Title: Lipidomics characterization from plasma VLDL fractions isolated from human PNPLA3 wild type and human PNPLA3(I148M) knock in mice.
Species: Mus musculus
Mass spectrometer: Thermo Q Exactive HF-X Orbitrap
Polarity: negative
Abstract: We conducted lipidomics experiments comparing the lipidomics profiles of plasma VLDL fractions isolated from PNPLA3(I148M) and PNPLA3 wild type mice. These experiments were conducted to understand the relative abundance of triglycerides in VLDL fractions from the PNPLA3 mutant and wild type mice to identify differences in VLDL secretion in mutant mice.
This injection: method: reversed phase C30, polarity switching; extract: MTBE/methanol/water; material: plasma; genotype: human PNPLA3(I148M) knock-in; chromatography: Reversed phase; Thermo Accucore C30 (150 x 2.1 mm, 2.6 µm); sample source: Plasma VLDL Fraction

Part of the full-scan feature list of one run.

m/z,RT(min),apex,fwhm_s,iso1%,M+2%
582.909,14.31,1.1e5,32,-,-
248.829,14.31,1.0e5,15,-,-
424.933,14.31,9.5e4,7,-,-
666.511,14.31,8.7e4,16,-,-
257.940,14.31,8.0e4,12,-,-
245.989,14.31,7.2e4,24,-,-
352.854,14.33,2.2e5,3,-,-
299.919,14.33,1.7e5,6,-,-
312.911,14.33,1.4e5,19,-,-
249.023,14.33,1.3e5,9,-,-
640.811,14.33,1.0e5,15,-,-
658.820,14.33,1.0e5,11,-,-
341.158,14.33,8.7e4,21,-,-
232.932,14.33,8.0e4,10,-,-
285.909,14.33,7.8e4,31,-,-
469.946,14.33,7.4e4,11,-,-
262.124,14.34,7.1e4,24,-,-
534.867,14.35,1.1e5,32,-,-
519.919,14.35,1.1e5,28,-,-
550.880,14.37,3.0e5,15,19,-
540.858,14.37,2.7e5,28,-,-
486.952,14.37,1.8e5,12,-,-
499.436,14.37,1.3e5,11,-,-
572.822,14.37,1.3e5,24,-,-
731.623,14.37,9.4e4,60,-,-
799.611,14.37,7.7e4,11,-,-
428.964,14.37,7.4e4,17,-,-
521.916,14.37,7.2e4,17,-,-
554.874,14.38,3.0e5,48,-,-
458.895,14.38,2.2e5,11,-,-
586.838,14.38,1.6e5,12,-,-
588.835,14.38,1.5e5,50,-,-
483.443,14.38,1.5e5,176,-,-
506.872,14.38,1.4e5,11,-,-
490.859,14.38,1.4e5,32,-,-
542.856,14.38,1.3e5,12,-,-
701.585,14.38,1.0e5,32,-,-
540.835,14.38,9.5e4,37,-,-
566.893,14.38,9.1e4,31,-,-
304.127,14.38,8.3e4,11,-,-
495.479,14.38,7.8e4,11,-,-
484.955,14.40,2.9e5,48,-,-
482.958,14.40,2.8e5,30,-,-
213.655,14.40,2.4e5,10,-,-
844.565,14.40,2.1e5,10,61,-
253.145,14.40,1.9e5,53,-,-
213.899,14.40,1.8e5,10,-,-
213.905,14.40,1.3e5,12,-,-
852.965,14.40,1.1e5,55,-,-
1005.593,14.40,7.9e4,11,-,-
221.154,14.40,7.6e4,6,-,-
343.174,14.40,7.1e4,8,-,-
239.129,14.40,7.0e4,8,-,-
801.614,14.41,3.2e5,6,34,-
937.606,14.41,2.5e5,12,57,-
984.551,14.41,2.0e5,10,50,-
1058.556,14.41,1.5e5,12,71,-
460.892,14.41,1.2e5,9,-,-
855.062,14.41,1.0e5,8,-,-
555.499,14.41,9.6e4,36,-,-
968.573,14.41,9.5e4,9,78,-
508.869,14.41,9.5e4,18,-,-
474.907,14.41,9.3e4,44,-,-
553.881,14.41,7.4e4,9,-,-
794.573,14.43,2.0e5,10,68,-
209.154,14.43,1.6e5,12,-,-
638.813,14.43,9.6e4,11,-,-
258.121,14.43,9.1e4,10,-,-
434.981,14.43,9.0e4,26,-,-
257.125,14.43,8.6e4,28,-,-
507.901,14.43,8.1e4,22,-,-
576.816,14.43,7.5e4,7,-,-
526.817,14.43,7.4e4,16,-,-
649.515,14.43,7.3e4,8,-,-
882.615,14.44,1.5e5,18,-,-
581.528,14.44,1.5e5,13,-,-
574.820,14.44,9.0e4,24,-,-
748.530,14.46,9.3e4,10,-,-
1052.539,14.46,8.8e4,11,-,-
530.934,14.46,8.8e4,31,-,-
425.400,14.47,1.3e5,66,-,-
624.859,14.47,1.1e5,9,-,-
314.109,14.47,7.1e4,10,-,-
243.060,14.47,7.0e4,11,-,-
346.872,14.49,3.5e5,6,-,-
716.525,14.49,1.7e5,11,-,-
247.795,14.49,8.5e4,44,-,-
249.040,14.50,2.2e5,4,-,-
1017.839,14.52,1.3e5,6,-,-
384.936,14.52,1.0e5,9,-,-
378.919,14.52,9.5e4,6,-,-
590.898,14.52,9.0e4,21,-,-
385.135,14.52,7.9e4,55,-,-
573.891,14.52,7.6e4,11,-,-
853.646,14.53,2.6e5,9,-,-
249.964,14.53,1.1e5,4,-,-
357.229,14.53,8.1e4,10,-,-
826.563,14.53,7.9e4,12,-,-
1019.840,14.53,7.8e4,6,-,-
280.940,14.53,7.2e4,8,-,-
